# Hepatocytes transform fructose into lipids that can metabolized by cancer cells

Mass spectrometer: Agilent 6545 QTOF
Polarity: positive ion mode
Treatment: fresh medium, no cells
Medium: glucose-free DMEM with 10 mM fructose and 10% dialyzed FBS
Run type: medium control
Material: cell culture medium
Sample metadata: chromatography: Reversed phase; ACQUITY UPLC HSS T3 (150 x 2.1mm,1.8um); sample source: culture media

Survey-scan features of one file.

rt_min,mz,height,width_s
4.34,543.5,1.4e3,3
4.34,748.8,1.3e3,17
4.38,543.5,2.1e3,3
4.39,810.6,2.4e3,10
4.42,515.4,3.9e3,15
4.42,543.5,2.5e3,2
4.42,811.6,1.2e3,9
4.43,369.1,1.1e3,8
4.43,529.4,6.2e3,15
4.43,330.3,7.6e2,12
4.44,516.4,1.3e3,18
4.47,766.5,2.8e3,11
4.49,496.3,1.5e3,8
4.49,748.8,1.4e3,9
4.49,767.5,1.3e3,10
4.49,372.3,8.9e2,8
4.50,543.5,2.0e3,4
4.52,595.4,8.0e2,10
4.53,284.3,1.0e3,9
4.53,722.5,3.8e3,10
4.58,543.5,1.3e3,3
4.59,748.8,1.2e3,6
4.62,678.5,4.4e3,10
4.63,506.3,3.1e3,9
4.63,573.4,8.2e2,8
4.63,489.2,1.1e4,9
4.64,576.3,1.4e4,9
4.64,590.3,3.0e3,9
4.64,600.5,8.4e2,16
4.65,249.1,1.3e3,9
4.66,369.2,1.3e3,10
4.66,543.5,1.1e3,4
4.68,635.5,1.5e3,10
4.71,634.5,3.9e3,10
4.72,283.3,7.8e2,19
4.74,556.4,1.1e3,16
4.76,399.4,8.7e2,6
4.77,748.8,1.2e3,22
4.77,591.4,1.3e3,10
4.80,590.4,3.3e3,10
4.80,996.6,8.6e2,10
4.82,512.4,1.2e3,14
4.83,283.3,9.3e2,4
4.86,546.4,2.5e3,10
4.89,283.3,8.3e2,5
4.92,497.3,2.0e3,8
4.93,468.4,1.1e3,16
4.93,952.6,7.0e2,14
4.94,496.3,7.7e3,8
4.98,502.4,1.3e3,8
5.01,908.6,9.4e2,10
5.07,424.4,8.9e2,16
5.08,283.3,1.1e3,5
5.08,864.5,9.0e2,12
5.14,396.9,1.9e3,611
5.15,282.3,5.4e3,33
5.16,820.5,8.1e2,12
5.17,748.8,1.1e3,20
5.21,282.3,5.5e3,10
5.23,312.3,7.4e2,6
5.29,281.2,1.3e3,10
5.30,321.2,1.3e3,9
5.35,283.3,1.4e3,18
5.36,522.4,1.3e3,7
5.36,293.3,7.8e2,8
5.38,748.8,1.0e3,12
5.40,614.5,8.0e2,26
5.44,282.3,6.0e3,11
5.60,570.5,1.1e3,21
5.61,748.8,1.0e3,3
5.61,360.4,1.0e3,8
5.64,283.3,1.3e3,4
5.64,321.2,9.2e2,10
5.66,748.8,1.2e3,6
5.68,482.4,1.1e3,26
5.69,283.3,1.3e3,3
5.70,526.4,1.1e3,26
5.73,283.3,1.3e3,2
5.78,314.2,1.0e3,7
5.78,281.2,8.2e2,7
5.79,321.2,1.0e3,9
5.85,283.3,1.4e3,12
5.87,438.4,9.1e2,22
5.97,748.8,8.8e2,3
6.01,748.8,9.2e2,7
6.03,356.4,1.4e3,14
6.03,310.3,7.4e2,13
6.04,283.3,1.4e3,4
6.18,748.8,9.1e2,5
6.24,336.3,1.5e3,7
6.28,283.3,1.4e3,19
6.37,748.8,8.6e2,2
6.38,590.3,1.3e3,7
6.40,576.3,1.6e3,7
6.40,433.2,9.4e2,7
6.43,968.8,7.2e2,227
6.44,748.8,1.1e3,7
6.45,283.3,1.4e3,23
6.45,770.8,1.2e3,447
6.45,570.5,7.1e2,13
6.65,748.8,8.2e2,6
6.71,369.4,3.9e3,9
6.74,748.8,9.3e2,12
6.74,792.8,8.8e2,127
6.82,482.4,7.8e2,17
6.83,411.2,8.5e2,7
6.97,748.8,9.6e2,37
7.01,283.3,1.6e3,19
7.03,792.8,7.1e2,21
7.30,385.4,7.7e2,10
7.42,710.4,7.0e2,7
7.44,654.3,6.5e4,6
7.44,724.4,2.8e4,7
7.44,637.3,2.7e4,6
7.44,738.4,1.4e4,7
7.44,659.3,6.2e3,7
7.44,675.3,1.4e3,8
7.44,681.3,3.9e3,7
7.44,752.4,1.0e3,6
7.52,234.2,3.6e3,7
7.54,594.8,1.4e3,473
7.65,283.3,1.7e3,44
7.65,748.8,7.8e2,11
7.66,792.8,8.6e2,41
7.68,256.3,2.0e3,36
7.89,283.3,1.6e3,8
7.95,440.4,1.4e3,2
8.01,440.4,6.7e3,3
8.07,441.4,8.2e2,5
8.07,354.3,7.7e2,7
8.16,792.8,8.3e2,22
8.32,270.3,8.4e2,5
8.38,748.8,7.8e2,28
8.39,711.5,1.1e3,6
8.45,689.5,1.6e3,6
8.47,690.0,1.0e3,7
8.53,668.0,1.5e3,6
8.54,792.8,8.0e2,14
8.54,748.8,7.3e2,10
8.55,667.5,2.2e3,5
8.61,645.5,2.3e3,6
8.63,646.0,1.5e3,7
8.70,624.0,2.0e3,6
8.70,623.5,2.4e3,6
8.79,601.9,1.8e3,6
8.80,601.4,2.7e3,7
8.82,326.3,7.2e2,7
8.85,430.4,9.7e2,3
8.87,579.4,2.9e3,6
8.87,248.2,1.1e3,7
8.87,792.8,7.5e2,29
8.88,579.9,2.2e3,5
8.88,211.2,8.9e2,7
8.90,424.3,1.4e3,6
8.91,430.4,1.5e3,7
8.91,175.1,7.0e2,7
8.92,473.4,5.5e3,7
8.92,408.3,3.4e3,6
8.92,228.2,2.3e3,6
8.92,193.2,9.1e2,7
8.93,487.4,1.7e3,7
8.94,250.2,8.0e2,8
8.96,557.4,2.8e3,6
8.96,557.9,2.0e3,5
8.97,1096.8,7.2e2,5
9.07,535.9,1.4e3,7
9.08,535.4,2.1e3,7
9.14,748.8,7.6e2,7
9.16,1008.7,1.2e3,5
9.17,513.4,2.3e3,7
9.17,792.8,7.1e2,12
9.18,513.9,1.3e3,7
9.19,283.3,2.0e3,59
9.19,418.9,1.8e3,449
9.24,283.3,1.7e3,2
9.24,491.4,1.4e3,7
9.25,964.7,1.1e3,7
9.29,491.9,8.6e2,8
9.37,792.8,7.0e2,2
9.38,920.7,1.5e3,6
9.39,469.4,1.2e3,6
9.43,424.3,7.4e2,8
9.43,748.8,7.2e2,7
9.44,473.4,3.9e3,7
9.44,408.3,2.1e3,7
9.44,487.4,9.3e2,8
9.45,430.4,9.5e2,8
9.46,228.2,1.5e3,6
9.50,876.7,1.4e3,8
9.51,447.4,8.4e2,6
9.54,202.9,1.1e3,303
9.60,792.8,7.7e2,14
9.61,832.6,2.1e3,6
9.74,788.6,2.0e3,6
9.84,744.6,1.8e3,3
9.85,792.8,7.8e2,12
10.01,700.6,1.2e3,6
10.05,792.8,7.9e2,3
10.11,792.1,7.7e2,5
10.13,656.5,9.0e2,6
10.13,791.6,7.5e2,6
10.17,283.3,1.8e3,56
10.19,304.3,2.1e3,7
10.19,748.8,7.0e2,18
10.20,770.1,8.5e2,7
10.21,262.3,1.9e3,6
10.21,769.5,9.4e2,7
10.22,282.3,1.3e4,18
10.22,792.8,7.8e2,21
10.22,408.3,7.4e2,8
10.24,284.3,4.0e3,7
10.24,430.4,1.2e3,9
10.25,280.3,1.2e3,11
10.26,770.8,9.2e2,7
10.28,748.0,1.1e3,7
10.29,747.5,1.7e3,5
10.36,726.0,1.9e3,6
10.37,725.5,2.4e3,6
10.43,704.0,2.9e3,6
10.45,703.5,3.4e3,6
10.53,681.5,4.5e3,5
10.53,770.8,7.4e2,79
10.54,682.0,3.4e3,6
10.54,682.5,1.7e3,5
10.58,310.3,5.4e3,7
10.62,659.5,5.1e3,6
10.63,660.0,3.5e3,7
10.70,637.5,6.0e3,7
10.70,638.0,4.1e3,6
10.79,615.5,6.6e3,6
10.80,616.0,5.1e3,5
10.80,792.8,7.0e2,26
10.89,1168.9,1.1e3,4
10.90,593.4,6.5e3,6
10.90,593.9,4.6e3,6
10.91,1169.9,7.3e2,5
10.98,310.3,1.8e3,8
10.99,571.9,4.0e3,6
11.00,571.4,5.8e3,6
11.00,1124.8,1.3e3,6
11.01,469.4,1.7e3,5
11.01,298.3,1.7e3,7
11.04,468.4,4.7e3,6
11.05,276.3,1.1e3,6
11.08,336.3,4.2e3,6
11.11,549.4,5.2e3,6
11.11,549.9,3.6e3,6
11.13,1080.8,1.6e3,6
11.14,616.8,1.1e3,378
11.18,283.3,1.4e3,12
11.19,527.9,2.8e3,7
11.21,527.4,4.8e3,7
11.21,1036.8,2.3e3,6
11.26,283.3,1.0e3,7
11.30,368.4,7.5e2,17
11.33,505.4,4.3e3,6
11.33,992.7,3.1e3,6
11.33,505.9,2.4e3,6
11.36,220.9,2.9e3,603
11.42,484.4,8.4e2,9
11.43,948.7,3.9e3,6
11.43,483.9,1.9e3,6
11.44,483.4,2.8e3,6
11.56,276.3,6.1e3,6
11.56,904.7,4.5e3,6
11.57,461.9,9.3e2,7
11.57,461.4,2.0e3,6
11.59,458.4,8.4e2,6
11.60,478.4,1.8e3,6
11.60,413.3,1.7e3,6
11.60,391.3,1.3e3,6
11.69,860.7,5.2e3,6
11.81,816.6,4.8e3,6
11.83,458.4,3.5e3,6
11.84,371.3,8.1e3,6
11.84,536.4,7.1e2,6
11.85,393.3,8.2e3,6
11.85,409.3,8.9e2,6
11.85,388.3,8.3e2,6
11.86,472.4,9.8e2,6
11.87,638.8,8.5e2,219
11.96,772.6,3.9e3,6
12.00,660.8,8.1e2,86
12.12,728.6,3.3e3,6
12.16,1094.9,1.1e3,14
12.17,1094.7,8.3e2,17
12.25,1095.2,8.7e2,11
12.27,684.6,2.7e3,6
12.31,724.4,1.9e3,2
12.35,711.4,8.8e2,7
12.35,665.3,2.5e3,6
12.36,722.4,6.0e4,6
12.36,638.3,2.2e4,5
12.36,621.3,1.9e4,6
12.36,643.3,1.4e4,6
12.36,694.4,1.4e3,6
12.36,679.4,7.6e2,7
12.37,708.4,1.0e5,6
12.37,736.4,3.3e3,6
12.37,659.3,2.9e3,6
12.39,290.3,7.7e2,9
12.41,440.9,1.7e3,302
12.42,640.5,1.5e3,6
12.51,540.4,2.5e3,6
12.63,596.5,1.2e3,7
12.68,334.3,9.3e2,5
12.69,312.3,6.5e3,5
12.70,283.3,1.8e3,14
12.71,304.3,2.3e3,6
12.71,284.3,1.0e3,6
12.72,280.3,1.1e3,10
12.78,678.7,1.2e3,2
12.79,619.6,2.3e3,10
12.81,226.2,1.6e3,6
12.81,376.3,1.4e3,9
12.81,156.1,1.1e3,7
12.82,338.3,4.3e5,6
12.82,675.7,1.8e5,5
12.82,360.3,1.4e4,8
12.82,321.3,5.6e3,6
12.82,212.2,1.4e3,7
12.82,184.2,1.3e3,5
12.82,290.3,1.0e3,7
12.82,552.5,9.5e2,7
12.83,697.7,4.1e3,7
12.83,242.9,2.2e3,331
12.83,382.4,1.6e3,9
12.83,303.3,1.4e3,5
12.83,254.2,1.3e3,6
12.83,268.3,1.2e3,6
12.83,170.2,1.2e3,6
12.83,296.3,1.0e3,4
12.83,198.2,1.5e3,6
12.84,240.2,1.3e3,7
13.19,697.7,7.5e2,6
13.20,675.7,3.9e3,5
13.20,321.3,9.1e2,6
13.21,338.3,5.1e4,6
13.21,360.3,2.0e3,7
13.27,642.4,1.5e3,5
13.30,712.5,1.8e3,5
13.30,462.8,1.1e3,272
13.31,643.4,7.1e2,7
13.44,441.3,8.5e2,25
13.45,506.4,8.8e2,23
13.58,419.3,8.0e2,18
13.88,283.3,9.2e2,55
14.16,344.3,9.2e2,5
14.17,828.6,8.5e2,6
14.18,822.5,4.7e3,6
14.19,801.6,5.1e3,5
14.19,806.5,8.6e2,5
14.65,283.3,7.4e2,15
14.75,264.9,1.3e3,236
14.78,701.7,7.1e2,4
14.80,340.4,1.7e4,5
14.80,638.4,1.0e3,6
14.80,362.3,7.7e2,7
14.82,388.4,7.8e2,6
14.82,366.4,5.8e3,6
14.89,568.5,1.5e3,6
14.93,536.5,9.2e2,4
14.95,522.5,1.2e3,5
14.96,740.5,1.3e3,5
14.96,283.3,8.0e2,49
14.97,670.5,1.1e3,5
15.02,304.3,7.3e2,4
15.16,366.4,1.1e3,6
15.35,332.3,8.5e2,6
15.36,318.3,1.2e3,6
15.64,283.3,8.6e2,28
15.89,487.4,7.0e2,5
15.90,552.5,1.1e3,5
16.31,522.6,8.3e2,8
16.33,651.6,1.7e3,22
16.57,283.3,8.0e2,33
16.59,698.6,1.6e3,5
16.59,597.5,1.3e3,7
16.60,684.6,3.1e3,5
16.62,368.4,1.0e3,6
16.76,358.3,8.7e2,5
17.02,283.3,3.7e3,2
17.04,346.3,8.1e2,7
17.06,1215.7,9.7e2,6
17.07,280.3,4.6e3,7
17.07,1194.8,3.3e3,4
17.08,282.3,3.8e4,7
17.08,338.3,3.3e3,7
17.09,256.3,6.2e3,7
17.09,592.6,2.6e3,5
17.09,777.5,7.1e2,11
17.10,265.3,9.8e2,7
17.12,385.3,1.2e3,4
17.12,780.6,8.9e2,7
17.14,304.3,7.8e2,10
17.38,760.6,8.3e2,10
17.47,550.6,4.5e3,7
17.58,513.4,1.3e3,7
17.61,283.3,8.3e2,47
17.85,605.3,1.1e4,5
